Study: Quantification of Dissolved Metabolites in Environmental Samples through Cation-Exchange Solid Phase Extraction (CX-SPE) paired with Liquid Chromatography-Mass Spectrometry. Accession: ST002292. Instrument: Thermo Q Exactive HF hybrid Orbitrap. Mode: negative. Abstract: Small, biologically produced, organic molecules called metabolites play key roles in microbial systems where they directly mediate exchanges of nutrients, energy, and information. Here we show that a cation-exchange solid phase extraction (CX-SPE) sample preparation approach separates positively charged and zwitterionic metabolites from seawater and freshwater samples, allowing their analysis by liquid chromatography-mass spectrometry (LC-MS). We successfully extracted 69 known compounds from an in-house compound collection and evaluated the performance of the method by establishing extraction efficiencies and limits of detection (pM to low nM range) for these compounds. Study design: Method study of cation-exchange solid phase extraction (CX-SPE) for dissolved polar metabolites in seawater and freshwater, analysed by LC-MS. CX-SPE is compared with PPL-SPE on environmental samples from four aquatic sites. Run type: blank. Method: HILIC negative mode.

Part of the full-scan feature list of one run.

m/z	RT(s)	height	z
117.020	1110	7.9e4	-
123.030	1110	5.1e4	-
148.062	1110	4.9e4	-
187.073	1110	4.8e4	-
97.003	1110	4.1e4	-
246.100	1110	4.1e4	-
164.057	1110	4.0e4	-
112.003	1110	4.0e4	-
227.105	1110	3.9e4	-
117.045	1111	6.5e4	-
187.098	1111	4.7e4	-
79.956	1111	4.2e4	-
101.023	1113	9.2e4	-
115.039	1113	9.1e4	-
61.001	1114	2.0e5	-
212.019	1116	7.5e4	-
157.086	1117	4.0e4	-
61.996	1119	2.5e5	-
114.935	1119	8.5e4	-
228.070	1119	6.7e4	-
230.069	1120	4.0e4	-
155.036	1122	6.4e4	-
227.105	1122	4.3e4	-
84.044	1123	4.6e4	-
174.067	1126	1.5e5	-
61.116	1126	1.1e5	-
227.058	1126	6.7e4	-
234.100	1126	5.8e4	-
157.011	1126	5.7e4	-
168.041	1126	5.6e4	-
96.044	1126	5.0e4	-
267.100	1126	4.5e4	-
141.000	1127	1.4e5	-
235.122	1128	3.9e4	-
144.020	1131	5.6e4	-
112.014	1131	4.2e4	-
112.998	1133	4.3e4	-
61.001	1137	2.8e5	-
197.083	1137	3.9e4	-
135.038	1138	4.2e4	-
111.019	1139	2.0e5	-
119.024	1139	1.9e5	-
61.116	1139	1.4e5	-
94.004	1139	1.1e5	-
87.008	1139	1.0e5	-
96.056	1140	1.6e5	-
115.003	1140	7.0e4	-
212.016	1140	5.8e4	-
114.935	1141	7.4e4	-
110.043	1142	9.9e4	-
108.039	1143	1.1e5	-
123.067	1143	4.4e4	-
139.062	1143	4.2e4	-
114.935	1144	7.8e4	-
134.864	1144	4.2e4	-
116.071	1144	4.0e4	-
96.976	1145	2.9e5	-
61.027	1145	6.5e4	-
123.030	1146	4.1e4	-
78.958	1147	4.4e4	-
117.020	1148	7.0e4	-
226.073	1148	6.3e4	-
121.059	1148	4.9e4	-
61.017	1149	1.3e5	-
129.091	1150	9.0e4	-
170.996	1150	4.5e4	-
205.997	1151	5.7e4	-
347.887	1151	4.5e4	-
328.880	1151	3.9e4	-
87.019	1152	7.1e4	-
61.017	1152	6.9e4	-
164.057	1154	4.6e4	-
114.935	1156	7.2e4	-
209.068	1156	4.0e4	-
269.116	1160	4.9e4	-
416.843	1160	4.4e4	-
111.019	1163	1.7e5	-
78.918	1163	6.8e4	-
114.935	1163	6.8e4	-
61.036	1163	5.7e4	-
227.090	1163	5.5e4	-
197.083	1163	4.6e4	-
61.997	1164	2.6e5	-
225.004	1166	4.4e4	-
139.051	1167	1.4e5	-
141.000	1167	1.1e5	-
158.072	1167	7.1e4	-
61.116	1168	1.2e5	-
117.020	1168	7.1e4	-
219.089	1169	5.3e4	-
119.035	1169	4.4e4	-
122.054	1169	4.3e4	-
188.046	1170	3.9e4	-
244.976	1171	7.0e4	-
227.105	1171	5.3e4	-
257.116	1171	4.4e4	-
118.004	1171	4.4e4	-
224.094	1171	4.3e4	-
119.048	1171	4.0e4	-
114.935	1172	7.5e4	-
61.002	1173	2.1e5	-
174.954	1173	7.8e4	-
212.018	1173	6.9e4	-
347.887	1173	4.2e4	-
138.019	1174	8.9e4	-
61.027	1174	5.9e4	-
116.024	1175	2.0e5	-
212.132	1175	7.1e4	-
188.094	1175	6.7e4	-
187.098	1175	4.5e4	-
201.089	1175	4.5e4	-
230.069	1175	4.4e4	-
131.061	1175	4.3e4	-
273.111	1175	4.3e4	-
244.906	1176	9.2e4	-
158.055	1176	4.9e4	-
218.105	1176	4.4e4	-
246.898	1176	4.2e4	-
169.051	1177	8.4e4	-
114.935	1177	6.8e4	-
237.090	1177	6.8e4	-
122.024	1177	5.0e4	-
160.070	1177	4.3e4	-
151.070	1177	3.9e4	-
87.044	1180	1.7e5	-
114.935	1180	7.8e4	-
204.989	1183	2.1e5	2
61.027	1184	6.0e4	-
215.010	1184	4.1e4	-
61.116	1185	1.7e5	-
61.017	1185	9.5e4	-
267.100	1186	4.1e4	-
114.935	1187	6.4e4	-
220.936	1189	4.0e4	-
157.011	1191	6.1e4	-
227.105	1191	5.3e4	-
212.131	1195	6.3e4	-
360.889	1195	5.0e4	-
114.935	1196	7.0e4	-
141.000	1199	1.4e5	-
93.045	1199	4.8e4	-
118.951	1199	4.6e4	-
94.004	1200	1.5e5	-
138.030	1200	1.3e5	-
119.061	1200	9.2e4	-
173.035	1200	5.5e4	-
93.028	1200	4.7e4	-
157.086	1200	4.5e4	-
137.071	1200	4.2e4	-
170.072	1200	4.2e4	-
92.013	1200	4.1e4	-
271.095	1200	3.9e4	-
61.116	1201	1.4e5	-
146.965	1201	6.3e4	-
129.045	1201	4.0e4	-
115.075	1202	1.6e5	-
163.051	1202	4.4e4	-
114.935	1203	7.6e4	-
328.880	1203	4.3e4	-
178.073	1203	4.2e4	-
61.017	1204	1.1e5	-
190.081	1204	4.4e4	-
158.016	1204	4.3e4	-
61.017	1206	1.2e5	-
293.176	1206	6.9e4	-
61.027	1207	6.5e4	-
212.132	1207	6.3e4	-
135.030	1210	1.2e5	-
227.093	1210	7.5e4	-
112.014	1210	4.4e4	-
109.003	1210	4.2e4	-
215.010	1210	4.0e4	-
141.066	1211	6.7e4	-
158.055	1211	5.6e4	-
124.014	1211	4.3e4	-
141.000	1213	1.2e5	-
178.934	1213	5.1e4	-
294.904	1214	3.0e5	-
155.946	1215	4.5e4	-
171.102	1215	3.9e4	-
61.116	1216	1.4e5	-
232.925	1218	1.3e5	-
132.867	1218	8.4e4	-
114.935	1218	7.1e4	-
147.019	1219	9.1e4	-
80.916	1219	8.8e4	-
242.176	1219	4.5e4	-
267.101	1219	3.9e4	-
173.046	1220	2.3e5	-
202.073	1220	2.3e5	-
61.001	1220	2.2e5	-
116.024	1220	2.2e5	-
93.034	1220	1.8e5	-
108.056	1220	1.4e5	-
151.051	1220	1.3e5	-
117.020	1220	1.2e5	-
191.094	1220	1.1e5	-
225.089	1220	9.9e4	-
156.056	1220	9.7e4	-
159.031	1220	9.6e4	-
